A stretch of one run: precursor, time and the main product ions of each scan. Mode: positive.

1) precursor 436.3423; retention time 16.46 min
100.1308(2)
282.2903(9)
307.2192(26)
322.9727(2)
324.0181(2)
324.9822(3)
373.3035(2)
376.4359(2)
380.3306(2)
391.2414(100)
392.1942(2)
401.3627(2)
418.2916(37)
419.3474(5)

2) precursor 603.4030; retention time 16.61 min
263.1819(3)
319.3499(2)
341.2519(1)
505.4339(3)
518.3350(30)
519.2100(3)
532.1453(2)
544.3539(3)
545.3435(100)
546.4750(1)
585.4398(4)
586.3754(3)
591.7798(1)
594.9171(1)

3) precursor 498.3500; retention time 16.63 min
104.1071(5)
105.1102(1)
124.9996(1)
184.0733(100)
185.0770(41)
186.0777(30)
315.2805(1)
480.3346(3)
498.3480(2)

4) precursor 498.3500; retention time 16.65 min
183.9980(73)
184.9948(31)
186.0094(24)
435.3407(5)
440.1988(1)
443.0586(9)
453.3096(6)
463.1999(2)
478.4252(3)
480.3343(100)
481.3997(7)

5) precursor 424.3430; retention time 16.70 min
157.1641(4)
165.1000(4)
167.1891(3)
193.1518(4)
245.2100(7)
255.2378(3)
263.2220(5)
281.2319(3)
361.2927(14)
364.1040(6)
365.2055(4)
379.2235(27)
406.2813(22)
407.2937(100)

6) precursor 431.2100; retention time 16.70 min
95.0259(4)
98.9844(47)
140.9868(1)
161.0728(4)
208.9533(15)
210.9503(8)
225.0442(15)
225.0676(6)
311.2947(2)
320.9193(3)
337.1937(3)
343.0161(2)
361.0262(4)
431.2115(100)

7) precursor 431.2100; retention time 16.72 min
208.9165(10)
210.9798(6)
224.9901(37)
237.0663(12)
311.2498(9)
318.9299(49)
319.9085(6)
320.8701(100)
322.0522(5)
337.2186(8)
343.0156(26)
375.1190(20)
386.3989(10)
413.2945(18)

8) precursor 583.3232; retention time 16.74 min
195.0722(4)
341.2854(25)
369.1648(3)
411.3279(5)
502.5193(4)
519.5249(5)
520.4384(10)
523.2568(8)
525.4182(7)
527.1277(6)
538.4070(15)
547.3569(4)
565.2696(100)
566.0791(8)

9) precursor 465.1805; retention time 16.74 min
117.0099(5)
147.0205(3)
181.0265(5)
184.0731(8)
255.1703(3)
313.1202(4)
321.0292(7)
331.1307(100)
369.1835(14)
377.0919(37)
387.1935(48)
409.1168(9)
433.1541(82)
447.1740(3)

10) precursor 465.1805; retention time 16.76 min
259.1107(3)
331.1813(6)
377.2684(3)
387.2346(67)
405.2304(2)
406.9691(3)
409.1149(23)
420.3737(9)
429.3138(3)
433.1207(100)
434.0577(3)
446.4585(3)
447.3527(16)
448.1659(10)

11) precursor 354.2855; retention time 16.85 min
103.0362(100)
119.0854(2)
163.1402(1)
175.0436(76)
266.9712(3)
294.1293(1)
295.3067(1)
308.1931(3)
309.2797(6)
336.2429(14)
337.2175(35)

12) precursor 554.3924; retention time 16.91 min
229.2035(4)
283.9589(6)
327.1684(12)
413.2309(28)
463.2540(7)
473.4173(7)
491.3677(31)
494.2517(4)
496.4039(34)
508.5800(7)
509.4347(100)
518.2899(6)
536.4313(27)
537.4766(43)

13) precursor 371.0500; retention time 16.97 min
129.1039(21)
147.0163(18)
194.9915(24)
241.0964(21)
259.2044(71)
268.2317(4)
268.9933(4)
295.0334(12)
311.0462(12)
325.2608(7)
326.1738(4)
328.9736(100)
353.0929(34)
355.1007(31)

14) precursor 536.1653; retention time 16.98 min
147.0657(5)
149.0450(58)
167.0556(12)
221.0845(13)
223.0636(10)
225.0431(4)
239.0950(7)
281.0515(84)
299.0622(100)
326.9660(7)
341.0186(11)
344.9766(24)
359.0288(17)
415.0370(49)

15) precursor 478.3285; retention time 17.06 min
123.0403(3)
157.0406(3)
337.3015(16)
341.3345(8)
342.3145(11)
415.3578(12)
417.4400(3)
419.1956(100)
420.2253(14)
422.0943(6)
433.3250(27)
435.3554(3)
460.3578(78)
461.3048(10)

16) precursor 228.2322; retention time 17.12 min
128.1396(6)
154.0753(6)
169.1349(8)
170.0403(16)
182.0404(9)
183.0620(10)
183.9979(7)
186.1048(31)
192.1269(11)
193.1734(34)
194.1886(7)
200.1776(11)
210.1997(100)
211.0867(52)

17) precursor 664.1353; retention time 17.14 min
184.0630(23)
479.4643(23)
518.3716(24)
533.9705(13)
552.2853(17)
601.2314(12)
607.5880(49)
608.4772(53)
618.6007(11)
619.3018(16)
621.5088(100)
645.8286(47)
646.5951(70)
647.4945(67)

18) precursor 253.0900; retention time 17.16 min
111.1268(4)
175.0948(6)
179.0826(5)
181.1996(3)
189.1628(3)
193.0536(9)
195.0345(27)
197.0545(4)
207.1652(9)
211.0806(41)
217.1989(10)
225.2479(6)
235.1113(100)
236.0859(3)

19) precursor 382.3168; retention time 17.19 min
103.0240(100)
175.0955(58)
207.0984(3)
319.1102(9)
322.3084(5)
326.1831(3)
327.0971(5)
336.6928(8)
337.3381(19)
338.3202(4)
340.2954(5)
346.2398(3)
364.1955(21)
365.1773(16)

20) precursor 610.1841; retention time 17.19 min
149.0449(17)
184.0734(19)
221.0842(28)
239.0950(14)
266.9991(4)
281.0513(15)
285.0099(29)
299.0620(19)
344.9764(5)
355.0701(100)
400.9848(12)
415.0366(9)
418.9960(7)
425.3268(3)

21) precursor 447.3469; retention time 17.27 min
141.0350(59)
148.9431(7)
182.9890(7)
265.1848(4)
289.0426(100)
307.1188(38)
343.1034(7)
388.1562(6)
389.3714(7)
391.1709(5)
401.4322(4)
402.2709(12)
429.2742(32)
431.0461(78)

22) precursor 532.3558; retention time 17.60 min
100.1123(2)
263.0477(1)
319.1097(19)
375.1723(100)
391.2858(3)
431.2344(15)
487.3002(1)

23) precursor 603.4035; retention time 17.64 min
262.1124(2)
263.2193(2)
265.3293(3)
267.2284(2)
505.3250(2)
518.3220(100)
529.6138(3)
540.4767(3)
543.3512(2)
544.3102(7)
545.3351(81)
558.3975(2)
585.2972(7)
586.4143(2)

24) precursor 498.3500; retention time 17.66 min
104.1072(54)
105.1104(17)
106.1109(3)
124.9995(1)
184.0735(100)
185.0772(40)
186.0780(32)
259.1135(2)
260.1151(1)
315.2819(3)
421.2601(1)
480.3362(11)
498.3463(22)

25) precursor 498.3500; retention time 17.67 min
104.0736(8)
105.0981(3)
184.0343(26)
185.0222(11)
186.0058(7)
478.4038(4)
479.3784(39)
480.3643(100)
481.1916(3)

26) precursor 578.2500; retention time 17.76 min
267.9934(3)
294.0758(3)
321.9934(52)
324.0176(4)
437.3866(8)
457.2800(2)
488.2477(13)
501.2452(3)
518.3618(10)
520.4244(4)
532.3296(2)
560.2645(100)
561.2086(6)
569.9171(5)

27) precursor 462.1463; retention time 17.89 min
95.0858(5)
100.1123(6)
109.1010(3)
121.1010(4)
146.9812(2)
155.0101(4)
161.1326(2)
247.2433(3)
290.2841(100)
308.2947(66)
341.0190(2)
359.0313(4)
388.2615(16)
444.2872(32)

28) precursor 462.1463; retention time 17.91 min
173.0498(1)
247.1996(3)
308.3195(29)
309.3148(1)
388.3242(2)
399.3049(3)
417.3304(2)
444.3178(100)
445.1502(57)
446.1450(2)

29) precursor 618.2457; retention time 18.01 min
184.0795(3)
225.9816(31)
305.9779(10)
346.0503(4)
477.4123(3)
478.3692(27)
479.1299(3)
558.4181(5)
559.4925(3)
573.4469(4)
574.4724(100)
575.3759(3)
600.3076(30)
601.4759(7)

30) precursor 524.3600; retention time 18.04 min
124.9521(2)
183.9895(100)
184.9901(18)
185.9693(12)
339.2467(6)
461.3197(3)
478.3168(8)
479.2595(12)
496.3641(6)
497.4608(2)
504.4626(2)
505.3842(11)
506.3399(74)
507.3740(4)

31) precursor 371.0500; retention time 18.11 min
128.9787(9)
147.0492(10)
194.9695(12)
241.0791(10)
259.1236(31)
268.1394(4)
268.9931(2)
294.9467(6)
311.0574(13)
325.2933(3)
328.9406(60)
330.1628(100)
353.1865(18)
355.0811(15)

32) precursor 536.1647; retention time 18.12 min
104.1070(5)
149.0449(56)
167.0554(11)
184.0732(5)
221.0841(14)
223.0635(10)
239.0949(6)
281.0513(79)
299.0619(100)
326.9659(7)
341.0183(11)
344.9766(23)
359.0288(15)
415.0368(48)

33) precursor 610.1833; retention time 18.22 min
149.0450(15)
184.0734(28)
221.0845(26)
239.0949(12)
266.9995(5)
281.0514(14)
285.0099(27)
299.0622(19)
344.9768(5)
355.0702(100)
400.9850(11)
415.0368(9)
418.9956(6)
425.3257(3)

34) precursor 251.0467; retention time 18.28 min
116.9382(9)
121.1216(9)
123.0452(9)
135.0742(8)
137.0951(6)
151.1054(12)
175.1614(25)
177.1447(6)
181.0445(9)
191.1505(15)
193.1001(9)
205.2314(17)
209.1510(8)
233.1994(100)

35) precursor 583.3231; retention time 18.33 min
195.0424(6)
341.2921(22)
424.4129(4)
442.3130(6)
481.2436(18)
482.2267(43)
497.6688(6)
498.2805(37)
520.3937(9)
525.3763(8)
527.3640(8)
538.3297(25)
565.3254(100)
566.2721(5)

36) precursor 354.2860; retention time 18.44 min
103.0526(100)
174.9989(67)
267.0690(3)
291.1911(2)
294.2050(3)
296.0919(1)
309.1771(5)
310.1584(1)
313.1837(2)
336.2261(15)
337.1783(40)

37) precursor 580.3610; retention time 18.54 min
184.0241(100)
184.9656(3)
364.2047(4)
439.3431(8)
482.4149(4)
492.4587(2)
499.5112(2)
517.4636(3)
520.1947(3)
522.4259(5)
524.3323(8)
535.2281(19)
562.3269(18)
563.5060(4)

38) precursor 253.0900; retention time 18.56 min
109.0971(6)
111.0985(4)
155.2031(3)
175.1971(6)
177.2088(6)
193.1237(12)
195.0192(18)
197.1396(6)
211.0130(50)
211.8984(3)
217.2393(20)
223.0495(4)
225.2718(5)
235.1705(100)

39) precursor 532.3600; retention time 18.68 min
93.0699(1)
95.0859(1)
100.1121(3)
107.0858(1)
109.1008(1)
121.1014(1)
133.1017(2)
263.0470(1)
319.1099(20)
375.1727(100)
389.3063(1)
391.3121(6)
431.2352(17)
487.3042(1)

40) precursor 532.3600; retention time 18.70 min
375.2898(2)
389.3582(4)
390.3047(5)
391.3383(32)
431.2347(22)
451.3068(2)
469.2545(3)
473.3338(1)
486.4221(3)
487.3376(100)
488.2670(2)
514.3641(5)
515.3090(4)

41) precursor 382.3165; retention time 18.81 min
103.0585(100)
123.1400(4)
151.1722(8)
175.1259(48)
319.1115(6)
322.2799(7)
323.0535(6)
336.3270(4)
337.2096(35)
346.2800(11)
350.2036(7)
364.2696(87)
365.2649(34)
374.2471(4)

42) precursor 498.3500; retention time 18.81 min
100.1122(2)
104.1071(52)
105.1104(17)
106.1107(3)
124.9998(4)
167.9797(6)
184.0732(100)
185.0769(38)
186.0776(33)
313.2722(2)
315.2802(3)
437.2036(22)
480.3358(6)
498.3449(4)

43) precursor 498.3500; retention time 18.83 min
104.0960(5)
184.0159(13)
185.0939(8)
186.0305(6)
417.3025(1)
435.4652(9)
437.2028(17)
438.3337(2)
453.3277(9)
463.1823(2)
478.3188(5)
479.4998(2)
480.3860(100)
481.3392(8)

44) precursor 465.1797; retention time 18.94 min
113.0791(3)
195.0697(2)
213.0022(24)
259.0062(100)
387.3864(1)
405.4115(1)
409.1466(29)
419.3783(2)
420.3052(5)
433.1420(2)
446.4122(3)
447.3566(7)
448.1280(5)

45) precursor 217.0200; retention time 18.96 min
111.0447(7)
119.0983(8)
129.0673(5)
155.0369(38)
157.0178(60)
158.0570(9)
161.0845(9)
173.0864(43)
175.1423(12)
175.9323(100)
176.7895(10)
189.0685(8)
199.1163(45)
200.0420(8)

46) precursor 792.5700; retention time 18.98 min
385.3806(1)
508.3708(1)
605.6174(14)
606.6255(18)
607.6013(100)
608.4908(3)
651.6450(5)
760.4677(1)
774.6089(5)
775.5835(2)

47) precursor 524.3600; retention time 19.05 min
183.9751(24)
184.9594(9)
185.9631(5)
273.1010(2)
339.2314(2)
461.2021(3)
463.1810(8)
464.2548(1)
479.1664(6)
504.3722(4)
505.3456(50)
506.3420(100)
507.4314(2)

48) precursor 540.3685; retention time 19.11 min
183.9612(15)
449.4689(1)
459.4872(2)
477.3308(7)
479.2321(1)
480.3817(1)
482.2418(1)
495.2626(10)
507.1808(3)
522.3619(100)
523.3348(27)
524.0828(1)

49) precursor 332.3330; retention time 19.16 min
169.1474(27)
255.0300(14)
255.9880(17)
258.2260(12)
269.1272(48)
272.1355(30)
286.2918(14)
287.1223(98)
288.0427(20)
290.2766(78)
291.2664(30)
314.2728(100)
315.2721(98)
316.1821(13)

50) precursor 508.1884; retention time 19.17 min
95.0435(6)
107.0660(6)
148.1611(6)
149.0451(10)
223.0633(76)
271.8626(6)
281.0513(37)
297.0816(16)
299.0622(46)
347.6508(5)
355.0699(53)
359.0300(7)
367.2844(100)

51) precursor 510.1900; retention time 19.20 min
149.0285(4)
166.9704(4)
183.9832(6)
223.0084(5)
224.9977(5)
296.9646(4)
299.0233(10)
371.0577(4)
372.0476(5)
373.0638(29)
447.0871(55)
463.5503(5)
464.9708(100)
492.3072(10)

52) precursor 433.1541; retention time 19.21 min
158.9824(2)
215.0649(11)
222.9728(6)
241.1752(2)
244.9208(8)
271.1458(14)
279.0510(28)
320.9391(34)
322.8568(7)
335.1221(100)
345.0711(2)
369.1687(2)
377.0189(92)
415.2796(4)

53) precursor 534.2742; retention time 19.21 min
100.1121(4)
124.0756(4)
147.1166(4)
184.0736(4)
215.1424(8)
223.0520(12)
244.9979(10)
271.2060(13)
279.1144(20)
321.0289(31)
335.1769(13)
377.0915(40)
377.1805(5)
433.1538(100)

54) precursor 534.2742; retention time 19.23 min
433.1774(100)
433.7945(6)
478.2154(47)
478.8956(2)
488.5862(5)
489.2315(16)
516.4690(1)

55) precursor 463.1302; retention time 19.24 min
193.0966(4)
196.9997(9)
297.1048(6)
304.8754(4)
333.1475(6)
403.3633(9)
405.3438(4)
417.6594(4)
418.3968(8)
419.2184(11)
420.3592(17)
444.3068(22)
445.5274(54)
446.1722(100)

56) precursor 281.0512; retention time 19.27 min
113.1272(3)
123.1287(4)
125.0331(3)
142.0424(3)
169.1857(6)
197.2080(4)
205.2397(3)
207.1048(8)
223.1284(3)
224.2012(6)
245.2078(17)
246.3093(7)
263.2609(100)
264.2521(30)

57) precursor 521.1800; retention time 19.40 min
184.1040(17)
314.3673(13)
461.2083(18)
463.3751(17)
465.2128(55)
475.3763(22)
476.4154(29)
477.5627(13)
486.9336(13)
502.4087(71)
503.3928(100)
504.3260(20)
505.1743(19)
512.7908(20)

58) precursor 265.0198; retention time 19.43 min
95.0641(6)
123.0846(7)
137.0939(8)
148.9282(14)
177.1318(14)
191.0887(7)
193.1809(6)
205.1361(13)
207.0961(7)
219.2047(11)
223.0746(11)
229.1382(11)
246.2795(13)
247.2067(100)

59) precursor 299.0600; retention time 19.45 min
109.0913(2)
113.1040(2)
199.1310(6)
211.0041(2)
225.1827(2)
239.1583(10)
253.2268(8)
254.0566(4)
257.1396(7)
257.9779(2)
263.1397(6)
267.1830(16)
281.1809(21)
282.9541(100)

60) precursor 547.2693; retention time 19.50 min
362.3909(12)
415.3203(11)
417.3007(12)
421.2805(10)
466.5353(10)
484.2932(16)
486.6780(14)
489.3953(9)
491.1881(52)
502.3229(39)
511.4604(11)
528.6501(30)
529.5250(100)
530.3480(61)

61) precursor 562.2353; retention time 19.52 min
313.3325(21)
364.3200(22)
390.4225(21)
421.3611(66)
463.1521(42)
499.4776(34)
503.3039(50)
504.3238(47)
505.4457(19)
506.3294(45)
517.3619(70)
543.6181(20)
544.4461(100)
545.4048(27)

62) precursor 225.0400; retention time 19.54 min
85.0950(6)
109.0917(7)
111.0255(6)
123.1034(5)
137.1401(6)
165.0368(8)
167.1709(6)
179.1601(25)
183.1275(32)
189.2020(10)
197.1746(10)
207.0682(100)
207.9212(7)
209.0047(80)

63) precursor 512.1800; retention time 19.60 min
225.0975(7)
299.0775(9)
373.1667(8)
375.1275(23)
448.3492(10)
449.1801(78)
455.2607(7)
456.2757(26)
466.3495(39)
467.1617(100)
469.4403(7)
493.3482(28)
494.3748(25)
495.4448(16)

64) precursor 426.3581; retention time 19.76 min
157.0029(6)
227.0989(6)
241.1240(8)
247.1942(12)
255.1425(13)
265.2292(27)
269.1408(17)
283.1744(20)
297.1990(19)
311.2427(16)
325.3137(5)
367.3406(100)
381.3263(25)
408.2475(5)

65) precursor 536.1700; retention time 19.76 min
149.0449(57)
167.0555(12)
173.0807(6)
184.0733(5)
221.0843(13)
223.0635(11)
239.0948(5)
281.0513(76)
299.0619(100)
326.9655(7)
341.0181(10)
344.9763(23)
359.0286(15)
415.0368(44)

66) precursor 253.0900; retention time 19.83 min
153.1086(5)
165.1387(5)
169.0171(5)
182.1294(6)
193.0814(14)
194.9936(27)
207.2640(12)
210.9747(69)
211.8675(5)
217.1463(25)
221.1951(6)
225.2314(7)
235.2078(100)
235.9632(6)

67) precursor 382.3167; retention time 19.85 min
103.0544(100)
175.1593(40)
280.2955(3)
298.0649(3)
309.2175(3)
319.2506(4)
321.2285(5)
322.2096(6)
336.1617(3)
337.1997(40)
338.2679(4)
346.1196(5)
364.3949(50)
365.3317(20)

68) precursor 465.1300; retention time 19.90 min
113.0882(12)
171.1041(12)
212.9692(21)
258.9919(88)
271.2853(14)
387.1404(68)
405.1684(16)
409.1461(100)
419.4156(16)
420.3367(32)
433.2048(81)
446.7995(27)
447.4369(37)
448.1423(53)

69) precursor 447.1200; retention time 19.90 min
149.0450(25)
151.0414(9)
167.0552(4)
169.0534(3)
225.0424(7)
326.9849(6)
341.0174(11)
342.0196(10)
343.0157(71)
359.0276(18)
360.0299(13)
361.0263(100)
391.1031(3)
431.0888(6)

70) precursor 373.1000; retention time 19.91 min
149.0442(4)
195.0350(3)
196.0407(3)
267.0009(4)
268.9961(13)
270.9738(3)
282.2791(6)
283.2633(100)
284.2668(25)
285.0099(27)
286.0100(13)
287.0067(92)
301.0584(7)
357.0677(57)

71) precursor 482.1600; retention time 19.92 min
104.1071(100)
105.1105(11)
124.9998(4)
181.0259(11)
182.0286(2)
184.0732(17)
185.0765(3)
240.0993(12)
241.1033(7)

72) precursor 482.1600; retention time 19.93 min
104.0944(55)
105.0879(5)
180.9827(11)
184.0846(4)
240.0956(18)
241.1723(9)
341.3470(5)
419.4174(10)
422.3374(9)
423.3296(4)
437.4200(13)
463.4920(6)
464.3801(31)
465.4284(100)

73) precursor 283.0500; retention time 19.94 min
123.0699(3)
151.1871(5)
177.1092(4)
213.1683(3)
221.1841(3)
223.0553(8)
225.1662(3)
227.1284(7)
242.0080(5)
247.2420(18)
252.3069(3)
265.1055(100)
266.1265(11)
267.0341(11)

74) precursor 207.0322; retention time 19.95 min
125.0710(100)
137.0965(2)
147.1167(2)
148.0296(3)
161.1318(2)
163.0530(3)
164.9298(7)
165.0923(2)
165.9989(3)
189.1268(3)
189.1636(5)
190.9997(2)
192.9783(2)
207.0319(87)

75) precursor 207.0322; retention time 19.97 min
122.9344(6)
125.0532(24)
131.0763(5)
137.1334(12)
138.1275(6)
145.1562(13)
147.0676(9)
151.1818(7)
165.1357(7)
166.0204(13)
179.1133(15)
189.0623(100)
192.9989(31)
204.0654(19)

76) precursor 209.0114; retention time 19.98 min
93.0705(48)
95.0859(48)
107.0864(55)
121.1012(60)
135.1170(64)
149.0968(73)
149.1320(89)
151.0755(49)
163.1112(54)
167.1071(67)
191.1109(67)
191.1438(98)
191.1790(85)
209.0112(100)

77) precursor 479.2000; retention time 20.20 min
117.0102(100)
127.0157(91)
147.0207(57)
165.0312(18)
179.0468(46)
195.0418(10)
209.0573(26)
211.0519(13)
227.0675(14)
243.0185(29)
273.0292(85)
353.1884(19)
419.2568(13)
479.1944(16)

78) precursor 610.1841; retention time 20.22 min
149.0448(16)
167.0553(3)
184.0730(5)
221.0841(28)
239.0948(13)
266.9989(5)
281.0512(17)
285.0096(35)
299.0618(17)
344.9759(5)
355.0697(100)
400.9846(11)
415.0363(9)
418.9952(7)

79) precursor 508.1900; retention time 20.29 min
148.9805(8)
167.0117(7)
223.0359(11)
297.0516(18)
307.2505(2)
367.3841(5)
371.1039(33)
421.2574(5)
445.1481(64)
446.1802(3)
461.7227(8)
463.0334(100)
489.5097(3)
490.3705(6)

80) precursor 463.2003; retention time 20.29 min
161.0361(9)
163.0520(20)
165.0674(3)
177.0675(12)
179.0468(10)
181.0622(2)
193.0624(46)
197.0572(5)
211.0729(8)
243.0181(5)
257.0339(100)
419.2458(2)
431.1751(3)
463.1996(49)

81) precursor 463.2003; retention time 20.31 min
177.0256(3)
179.0109(3)
193.1142(4)
197.0567(4)
211.0996(2)
243.0379(4)
257.0110(100)
353.2368(4)
403.2752(2)
407.0810(7)
431.2970(3)
444.4405(3)
445.4976(16)
446.1405(27)

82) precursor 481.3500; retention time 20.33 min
104.0681(19)
168.0207(6)
239.9784(14)
241.0905(5)
273.0273(8)
274.0591(7)
275.0187(10)
340.2494(21)
418.3822(11)
421.2412(48)
425.1795(15)
436.3459(13)
463.3212(100)
464.4047(8)

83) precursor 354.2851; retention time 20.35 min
103.0583(100)
118.9914(1)
175.0448(63)
266.9153(19)
280.1545(1)
285.0198(1)
294.2679(2)
295.1747(1)
309.1733(7)
313.1450(2)
319.2237(2)
336.2311(12)
337.1819(32)
339.1118(2)

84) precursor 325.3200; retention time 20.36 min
95.0857(18)
109.1012(18)
123.1171(19)
137.1326(9)
149.1323(7)
151.1234(7)
151.1479(9)
180.1302(6)
204.1063(6)
248.7496(6)
307.2574(17)
325.3220(100)

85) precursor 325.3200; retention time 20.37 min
123.0988(6)
153.1631(8)
165.0768(8)
265.1781(12)
266.1045(6)
267.1987(10)
279.2783(17)
280.1497(12)
281.1772(7)
283.1862(9)
289.3174(23)
293.2325(6)
307.2599(100)
308.3057(10)

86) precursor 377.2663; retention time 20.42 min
117.0100(1)
123.0809(1)
133.0861(1)
147.0205(7)
165.0309(2)
175.0154(1)
200.9982(1)
241.0631(1)
321.0291(13)
377.2667(100)

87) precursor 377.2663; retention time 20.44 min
133.0771(7)
151.1437(8)
195.0945(37)
265.1503(9)
279.2468(7)
289.1827(7)
303.2645(8)
317.3191(8)
321.0476(100)
322.0344(14)
331.2603(8)
359.2776(55)
360.2750(14)
361.1894(8)

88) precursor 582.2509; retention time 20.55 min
147.0206(2)
167.9797(1)
184.0736(1)
244.9978(6)
321.0291(15)
377.0920(65)
433.1544(100)
481.1301(2)
537.1925(2)

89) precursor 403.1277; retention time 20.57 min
123.0807(3)
157.9581(3)
202.2170(5)
209.9703(3)
243.1674(3)
251.7727(3)
255.1180(4)
267.2752(3)
283.2633(100)
284.2669(34)
297.1844(5)
333.1611(4)
343.1928(8)
367.2657(6)

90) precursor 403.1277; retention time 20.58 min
255.1217(7)
283.2424(100)
284.2069(46)
329.1053(40)
333.0641(8)
340.2253(13)
343.1944(21)
347.1454(6)
358.0206(33)
366.3717(6)
367.3213(13)
375.3359(7)
384.4234(17)
385.3478(46)

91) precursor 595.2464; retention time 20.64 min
184.0060(33)
195.0031(16)
323.3171(15)
454.4007(13)
485.2848(13)
513.1825(22)
516.4427(17)
535.2687(26)
537.4020(22)
551.7532(17)
576.5565(16)
577.3958(100)
578.5239(18)
586.6098(62)

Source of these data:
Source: Mus musculus
Mass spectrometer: LTQ Orbitrap Velos
Time: 7 days
Method: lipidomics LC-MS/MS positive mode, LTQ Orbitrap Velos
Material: lung
Dataset: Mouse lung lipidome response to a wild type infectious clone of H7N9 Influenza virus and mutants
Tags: omics, lipidomics, H7N9
